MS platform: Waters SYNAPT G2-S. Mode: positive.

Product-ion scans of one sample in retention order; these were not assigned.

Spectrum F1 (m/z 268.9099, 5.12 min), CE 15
m/z  norm. int.
212.9471  100.0
155.8614  70.7
213.1136  44.7
198.0637  40.8
211.8806  38.2
230.0238  35.4
183.9953  34.2
197.0943  29.0
210.8849  27.6
228.8941  26.3
98.9635  25.0
198.9324  25.0
153.8642  23.7
185.8870  23.7

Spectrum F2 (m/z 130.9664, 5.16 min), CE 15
m/z  norm. int.
112.1120  100.0
116.7098  100.0
101.9465  93.2

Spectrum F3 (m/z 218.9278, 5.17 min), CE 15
m/z  norm. int.
209.8704  100.0
128.0636  80.7
116.9478  56.2
77.0380  47.4
149.9252  43.8
132.9082  42.1
138.9602  36.8
136.9748  35.1
169.1806  33.3
104.9578  31.6
115.0522  31.6
169.9351  31.6
118.9173  26.3
128.0492  26.3

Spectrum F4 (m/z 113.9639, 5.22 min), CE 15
m/z  norm. int.
93.0513  100.0
90.8714  65.1
72.9893  59.8
81.8919  46.5
111.0691  32.6

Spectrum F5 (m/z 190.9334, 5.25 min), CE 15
m/z  norm. int.
107.0490  100.0
135.0434  100.0
136.0491  90.0
134.0156  70.0
160.1140  65.0
135.0882  45.0
150.9184  42.5

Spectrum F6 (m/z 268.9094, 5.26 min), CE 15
m/z  norm. int.
139.8651  100.0
171.8707  79.6
114.9851  77.7
216.8756  69.9
198.9274  54.7
211.0678  54.4
198.9327  52.1
260.8181  50.5
150.9126  48.6
240.8344  48.6
140.9173  46.3
154.0590  44.7
210.8790  44.7
218.8207  44.7

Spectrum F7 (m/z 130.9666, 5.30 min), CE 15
m/z  norm. int.
97.9569  100.0

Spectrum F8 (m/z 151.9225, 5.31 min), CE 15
m/z  norm. int.
113.9658  100.0
72.9381  83.4
113.9614  40.4
102.0046  34.3

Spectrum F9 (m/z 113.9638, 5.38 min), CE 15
m/z  norm. int.
58.4394  100.0

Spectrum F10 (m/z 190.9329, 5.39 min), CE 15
m/z  norm. int.
72.9369  100.0
107.0510  68.7
135.0442  59.5
84.0803  42.7
70.9799  41.8
152.9053  41.8
151.0532  38.8
151.0371  31.3
135.0486  15.4

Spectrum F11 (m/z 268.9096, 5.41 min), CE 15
m/z  norm. int.
100.8791  100.0
166.1909  63.2
133.0867  61.8
184.9719  61.8
216.2244  60.3
224.2632  55.9
84.9160  54.4
166.9320  47.1
190.8704  47.1
180.9205  45.6
117.0630  44.1
156.0544  44.1
225.8892  44.1
164.9280  42.7

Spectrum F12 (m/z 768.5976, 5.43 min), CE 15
m/z  norm. int.
171.1134  100.0
649.1057  92.2
487.1863  84.4
551.0704  82.8
765.1014  79.7
564.9057  78.1
165.9606  75.0
332.1599  60.9
678.9583  57.8
365.2154  50.0
592.1974  50.0
267.0430  48.4
302.0995  48.4
217.2057  45.3

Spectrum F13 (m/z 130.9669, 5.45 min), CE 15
m/z  norm. int.
117.9610  100.0
126.9575  57.8
66.0842  30.0

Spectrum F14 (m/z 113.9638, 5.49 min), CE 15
m/z  norm. int.
86.0700  100.0

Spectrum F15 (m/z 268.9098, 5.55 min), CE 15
m/z  norm. int.
160.0850  100.0
155.8584  82.4
181.9185  70.3
91.1249  64.8
252.0031  62.2
170.8687  60.8
167.8694  59.5
132.9042  56.7
215.1506  56.7
128.1719  49.8
230.0734  47.3
140.9143  44.6
144.8689  44.6
72.9521  43.2

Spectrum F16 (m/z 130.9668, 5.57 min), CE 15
m/z  norm. int.
99.1807  100.0

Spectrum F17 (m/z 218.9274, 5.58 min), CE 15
m/z  norm. int.
143.0719  100.0
136.9297  89.2
118.9188  59.0
128.0666  45.8
54.9857  42.2
115.0041  31.3
206.1678  27.7

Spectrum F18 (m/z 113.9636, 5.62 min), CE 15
m/z  norm. int.
96.0819  100.0
75.3467  50.0

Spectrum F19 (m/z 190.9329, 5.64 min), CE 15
m/z  norm. int.
132.9034  100.0
135.0432  43.2
150.9164  33.6
107.0511  29.2
72.9594  25.5
108.0529  23.0
168.9232  22.1
150.9108  20.3
96.9597  16.8

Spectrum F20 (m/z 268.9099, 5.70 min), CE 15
m/z  norm. int.
217.0013  100.0
150.9116  90.9
147.9960  84.6
158.9465  79.5
157.8790  74.4
150.9189  72.2
120.9529  69.2
231.1549  64.1
154.8945  64.0
168.8792  61.5
197.0267  61.5
158.8939  59.0
193.8674  59.0
196.8856  59.0

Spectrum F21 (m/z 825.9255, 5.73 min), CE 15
m/z  norm. int.
824.2463  100.0
750.0477  75.0
780.3467  73.1
763.6367  65.7
674.0667  62.9
716.9382  58.3
819.7536  57.4
724.4363  50.0
733.1978  50.0
812.3552  50.0
775.3575  48.1
707.8851  47.2
250.7213  46.3
652.3417  46.3

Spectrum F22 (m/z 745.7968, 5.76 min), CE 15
m/z  norm. int.
745.7970  100.0
84.0805  18.3
685.7578  14.8
676.0342  14.4
697.5721  12.1
710.0352  12.0
586.3087  11.4
679.1284  11.0
693.5756  10.8
720.1892  10.8
740.3591  10.2
692.3612  10.1
742.1854  10.1
672.2010  10.0

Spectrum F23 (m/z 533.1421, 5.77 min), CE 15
m/z  norm. int.
350.1035  100.0
477.2613  90.5
215.1444  82.5
110.0707  81.0
179.0923  76.2
167.0846  71.4
129.1041  69.8
324.9710  66.7
152.1082  65.1
527.2414  63.5
225.1389  61.9
299.1895  61.9
414.9054  61.9
456.6732  61.9

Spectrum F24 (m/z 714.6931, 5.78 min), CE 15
m/z  norm. int.
545.5888  100.0
564.3143  94.3
513.3124  84.7
682.3495  83.8
170.0642  76.2
604.5583  75.2
683.3693  74.3
360.1918  71.4
592.3088  71.4
687.7007  69.5
224.0708  68.6
167.0825  67.6
404.0089  63.8
207.1513  61.9

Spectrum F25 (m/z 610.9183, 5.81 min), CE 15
m/z  norm. int.
411.4492  100.0
130.1391  82.5
240.1404  65.0
576.1844  65.0
115.0514  60.2
498.2299  58.3
542.6532  57.3
438.0638  54.3
408.2255  52.4
609.0646  52.4
589.6159  49.5
232.1410  48.9
455.8329  46.6
595.0755  46.6

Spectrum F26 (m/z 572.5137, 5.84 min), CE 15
m/z  norm. int.
110.0733  100.0
257.1361  60.2
195.0895  58.3
293.0780  56.3
419.9205  47.7
326.9655  43.0
276.1342  38.2
268.1474  37.2
374.7334  36.3
423.4230  36.3
178.1358  35.3
212.2333  35.3
309.1639  34.4
498.3779  34.4

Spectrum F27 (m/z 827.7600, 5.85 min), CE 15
m/z  norm. int.
653.6202  100.0
806.4216  90.3
120.0816  86.0
85.0472  77.4
241.0825  69.9
798.1384  63.4
728.3333  60.2
224.1358  59.1
681.0146  59.1
700.9133  55.9
468.6868  52.7
583.6658  49.5
602.3316  48.4
630.5535  48.4

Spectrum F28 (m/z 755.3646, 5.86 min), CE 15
m/z  norm. int.
129.1032  100.0
659.0120  64.4
184.0707  62.4
365.1379  62.4
328.1224  60.3
548.8595  56.2
730.8455  53.2
143.0816  50.1
131.0861  48.0
159.0784  48.0
375.1375  48.0
414.2362  48.0
699.3565  47.0
429.1529  46.0

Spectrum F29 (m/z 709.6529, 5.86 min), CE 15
m/z  norm. int.
690.5535  100.0
620.6349  83.5
655.3149  75.2
70.0638  67.0
680.3611  67.0
228.1218  63.3
339.2203  60.5
665.8184  54.2
560.3234  53.2
707.3669  51.4
667.6783  44.9
669.3479  44.9
582.2991  43.1
102.0682  41.3

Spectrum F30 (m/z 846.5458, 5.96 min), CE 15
m/z  norm. int.
846.5514  100.0
86.0974  98.4
844.8298  86.9
129.1020  72.3
84.0823  52.4
431.9929  44.6
827.8014  44.1
130.0859  41.1
844.2501  39.8
844.5730  36.6
446.2584  36.0
824.5848  35.0
829.2686  32.3
795.7552  31.7

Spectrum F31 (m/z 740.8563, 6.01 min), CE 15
m/z  norm. int.
656.8428  100.0
511.2749  91.7
467.4072  90.9
698.3548  85.6
621.4946  73.5
652.8565  61.4
70.0653  58.3
650.3785  55.3
104.0576  54.5
651.1068  53.8
110.0713  52.3
736.0175  52.3
651.5936  47.7
567.2555  47.0

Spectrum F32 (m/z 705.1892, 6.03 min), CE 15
m/z  norm. int.
705.1846  100.0
84.0799  60.1
129.1035  56.3
699.0089  49.9
614.1176  46.9
86.0979  42.7
703.3789  40.6
120.0832  34.8
699.6860  30.9
136.0751  30.3
50.0181  30.1
593.0651  28.4
618.0669  27.6
694.1300  27.0

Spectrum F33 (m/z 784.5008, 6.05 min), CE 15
m/z  norm. int.
775.7625  100.0
129.1025  92.6
120.0807  89.9
769.1042  82.0
770.2025  63.9
177.1005  60.8
753.5912  60.8
84.0808  59.0
769.9655  58.5
779.6927  58.1
684.2330  57.7
136.0755  56.2
110.0712  55.0
758.8416  53.5

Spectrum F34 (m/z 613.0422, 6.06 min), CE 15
m/z  norm. int.
584.7352  100.0
583.2666  62.5
585.9053  61.2
599.9934  60.5
384.2744  59.2
383.2714  57.7
299.1971  55.9
602.3298  55.9
70.0649  50.6
86.0978  46.7
608.3047  45.4
502.7566  44.7
583.8295  43.4
171.0752  42.1

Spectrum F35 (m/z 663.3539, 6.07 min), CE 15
m/z  norm. int.
129.1028  100.0
663.3492  57.4
110.0707  50.4
594.7157  38.5
548.2740  30.5
640.6003  28.4
641.7180  26.4
659.3291  26.1
632.3220  24.9
650.3301  24.9
413.1684  24.2
649.1868  23.3
384.4558  22.9
628.6022  22.3

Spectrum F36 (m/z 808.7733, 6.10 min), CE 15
m/z  norm. int.
805.1816  100.0
805.3705  98.4
808.7818  91.0
797.9036  58.0
120.0838  53.9
784.5533  53.4
802.8796  47.1
604.3054  45.4
129.1039  45.0
777.4310  43.9
802.8438  43.2
740.0616  41.4
777.8764  39.4
780.0292  39.4

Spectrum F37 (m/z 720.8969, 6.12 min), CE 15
m/z  norm. int.
720.8901  100.0
659.8267  74.7
718.2171  69.0
120.0790  68.6
411.2870  67.8
244.1687  66.9
327.2491  66.1
719.3095  62.1
327.2409  60.9
605.5543  55.8
86.0966  55.1
110.0707  55.1
129.1011  53.1
704.7820  51.5

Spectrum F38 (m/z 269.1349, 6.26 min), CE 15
m/z  norm. int.
269.1345  100.0
179.0376  6.4
211.1241  6.3
251.1260  6.0
195.0894  5.7
140.8723  4.6
155.8587  4.3
137.0252  4.0
139.8646  3.6
163.1004  3.2
213.0431  3.1
210.8795  2.8
114.9816  2.6
152.9792  2.6

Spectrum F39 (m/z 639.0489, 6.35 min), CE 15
m/z  norm. int.
84.0816  100.0
110.0699  75.4
120.0809  75.1
129.1018  60.9
598.5223  60.8
284.1255  56.9
266.1661  53.9
541.2821  53.9
480.9467  51.6
101.0697  49.2
570.9539  46.9
448.2589  45.4
597.8112  44.6
631.6536  43.8

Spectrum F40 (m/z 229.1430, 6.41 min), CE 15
m/z  norm. int.
191.9398  100.0
190.9339  87.1
229.1462  74.2
150.9157  70.9
173.9284  67.7
213.1128  64.5
130.9069  58.1
132.9061  58.1
169.9223  54.2

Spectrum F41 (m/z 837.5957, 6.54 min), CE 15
m/z  norm. int.
129.1026  100.0
84.0816  98.3
120.0816  98.3
828.4299  88.0
807.8705  78.9
813.6508  71.9
837.5895  70.7
580.8063  64.5
253.0058  62.0
792.5557  61.6
764.8979  61.1
747.3796  60.7
826.7701  59.5
812.2106  57.0

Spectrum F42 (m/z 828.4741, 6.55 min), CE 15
m/z  norm. int.
120.0822  100.0
110.0711  91.6
773.2625  68.8
813.2487  64.3
811.1945  61.7
798.6499  59.0
774.4236  57.9
82.1041  54.0
84.0810  53.7
819.1396  50.2
745.0107  49.5
172.0333  48.8
823.6050  46.5
731.7546  45.4

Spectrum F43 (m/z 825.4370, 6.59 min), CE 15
m/z  norm. int.
139.9226  100.0
55.8930  73.8
108.1043  66.5
84.0446  65.6
795.7338  64.7
163.1084  63.2
138.0015  61.2
105.0801  54.9
51.0616  51.2
81.0684  51.2
724.0244  51.2
228.1257  51.1
144.1868  50.7
84.0805  49.2

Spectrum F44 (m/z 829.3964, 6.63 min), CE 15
m/z  norm. int.
120.0803  100.0
258.1473  99.2
129.1030  75.6
86.0956  74.8
802.0656  74.4
812.4067  62.0
821.1831  60.4
567.6096  59.9
765.0916  54.5
739.2533  52.5
825.4004  52.1
807.1751  51.2
376.6784  50.8
772.9950  46.3

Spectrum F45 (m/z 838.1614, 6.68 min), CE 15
m/z  norm. int.
129.1026  100.0
86.0971  89.5
84.0809  80.0
792.4019  77.8
84.0442  66.9
159.0911  66.5
796.6099  66.2
823.5516  66.2
815.4223  56.2
70.0662  53.1
779.4500  52.5
834.3160  51.5
130.0506  48.2
836.3889  47.0

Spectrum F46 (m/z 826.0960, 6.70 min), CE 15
m/z  norm. int.
817.7584  100.0
84.0812  92.4
813.0420  91.2
86.0967  76.3
815.4283  69.7
787.1630  69.3
824.2733  68.4
797.0845  60.8
817.2964  59.5
233.9570  58.0
786.7770  56.5
787.9481  55.4
774.9462  53.7
70.0653  53.4

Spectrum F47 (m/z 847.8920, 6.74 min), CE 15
m/z  norm. int.
84.0445  100.0
837.7363  99.8
796.9369  97.1
86.0966  89.6
843.7195  87.5
840.5477  84.4
844.7552  78.8
129.1030  78.3
197.9713  75.7
841.4755  72.7
831.4796  71.1
154.1124  64.7
822.7972  62.5
50.9368  61.7

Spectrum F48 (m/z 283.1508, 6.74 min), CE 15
m/z  norm. int.
283.1519  100.0
131.8576  48.0
134.0986  14.3
141.0644  13.3
172.8618  10.0
106.0666  9.0
207.1174  8.8
113.9659  8.3
103.9362  8.1
186.1336  6.4
123.0819  6.2
141.9338  5.7
179.0705  5.7
182.1046  5.0

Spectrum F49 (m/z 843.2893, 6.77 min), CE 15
m/z  norm. int.
129.1018  100.0
120.0809  70.3
84.0808  61.0
86.0967  58.9
831.7559  53.7
827.6431  52.9
84.0448  52.1
746.4076  51.3
826.6509  50.2
110.0714  50.0
840.6599  49.2
838.2492  48.8
70.0652  46.5
828.9360  43.3

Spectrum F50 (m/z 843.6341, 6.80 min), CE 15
m/z  norm. int.
84.0808  100.0
129.1019  89.6
110.0712  63.7
830.4003  55.6
743.5433  53.8
86.0963  53.0
822.4238  52.9
84.0451  50.9
838.4235  50.9
841.5554  46.8
833.2757  45.9
801.7183  45.7
833.8043  44.1
789.1333  42.8

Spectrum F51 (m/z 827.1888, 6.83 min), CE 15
m/z  norm. int.
84.0810  100.0
120.0807  90.0
782.2634  80.6
129.1025  80.5
764.4717  76.0
778.1012  75.0
110.0710  72.8
70.0649  60.4
815.4352  58.6
801.9678  58.2
801.9295  57.9
810.6862  56.1
763.1644  55.4
774.3384  50.0

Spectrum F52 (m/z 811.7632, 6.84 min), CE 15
m/z  norm. int.
769.0080  100.0
84.0813  98.9
705.4484  97.2
129.1029  86.1
743.0860  82.0
788.0523  81.6
743.9241  75.3
707.9436  71.3
120.0794  68.6
809.3682  66.0
675.4841  57.9
740.2985  55.6
806.1557  54.2
809.8273  54.2

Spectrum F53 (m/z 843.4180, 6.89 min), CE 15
m/z  norm. int.
129.1029  100.0
793.7746  93.4
812.1452  76.7
748.8525  69.1
814.0188  64.7
754.5751  62.7
824.4449  62.7
798.9122  57.8
790.2074  54.7
815.2394  54.7
84.0815  52.2
813.7383  52.2
588.5327  50.9
805.1826  49.1

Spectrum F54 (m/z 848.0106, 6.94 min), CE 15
m/z  norm. int.
826.3512  100.0
842.2584  84.6
52.9069  78.1
836.6732  77.1
842.6525  68.9
832.7637  68.1
86.0959  68.0
842.3084  67.5
832.8657  63.7
55.0730  63.0
846.2285  62.5
797.1285  60.6
771.7682  54.7
816.5336  53.3

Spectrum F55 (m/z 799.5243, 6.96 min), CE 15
m/z  norm. int.
129.1026  100.0
788.3713  93.9
704.8666  78.2
675.1959  74.3
84.0449  71.8
789.0120  69.6
734.2576  67.1
740.7521  63.9
792.2548  63.6
654.6821  55.0
182.1184  54.3
728.8370  50.7
735.6345  50.7
759.9680  44.7

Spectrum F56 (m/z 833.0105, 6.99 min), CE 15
m/z  norm. int.
184.0734  100.0
136.0786  81.2
753.5549  61.2
686.4070  59.4
793.7625  56.0
742.3475  48.2
758.6169  43.5
151.1270  42.4
738.0796  42.4
578.3002  40.6
713.3028  39.4
780.9270  39.4
384.0965  38.8
117.1020  37.1

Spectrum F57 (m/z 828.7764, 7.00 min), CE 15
m/z  norm. int.
358.3203  100.0
823.4340  95.7
789.3810  94.8
110.0715  82.8
281.1519  81.9
169.0759  79.3
768.9825  78.5
790.2705  73.2
582.5424  72.4
545.1148  71.5
547.0385  71.5
672.3710  68.1
193.1108  66.4
597.2573  61.6

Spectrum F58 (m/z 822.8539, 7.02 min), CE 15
m/z  norm. int.
819.4072  100.0
807.6894  96.6
786.2348  86.9
806.6465  84.1
762.6202  80.0
90.9324  68.7
760.5486  65.4
716.3293  63.5
658.5804  60.9
176.1259  60.3
804.6487  59.7
788.1874  58.0
169.9641  55.7
820.2067  55.2

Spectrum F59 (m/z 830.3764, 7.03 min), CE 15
m/z  norm. int.
727.6702  100.0
784.1257  95.1
747.4873  75.1
203.0666  74.7
790.2596  61.3
319.9847  52.9
645.6595  42.2
110.0708  41.3
826.0785  40.5
671.9053  40.0
666.6872  39.6
791.6361  38.2
797.5971  37.3
593.6229  35.1

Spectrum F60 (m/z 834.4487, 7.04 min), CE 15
m/z  norm. int.
759.0887  100.0
759.0674  67.2
815.7740  59.7
86.0956  49.0
797.1956  47.9
636.7007  47.1
744.8969  46.2
762.7964  44.1
241.0874  42.0
812.5603  41.6
637.3597  39.5
682.3706  39.5
717.1675  39.5
709.0989  37.0
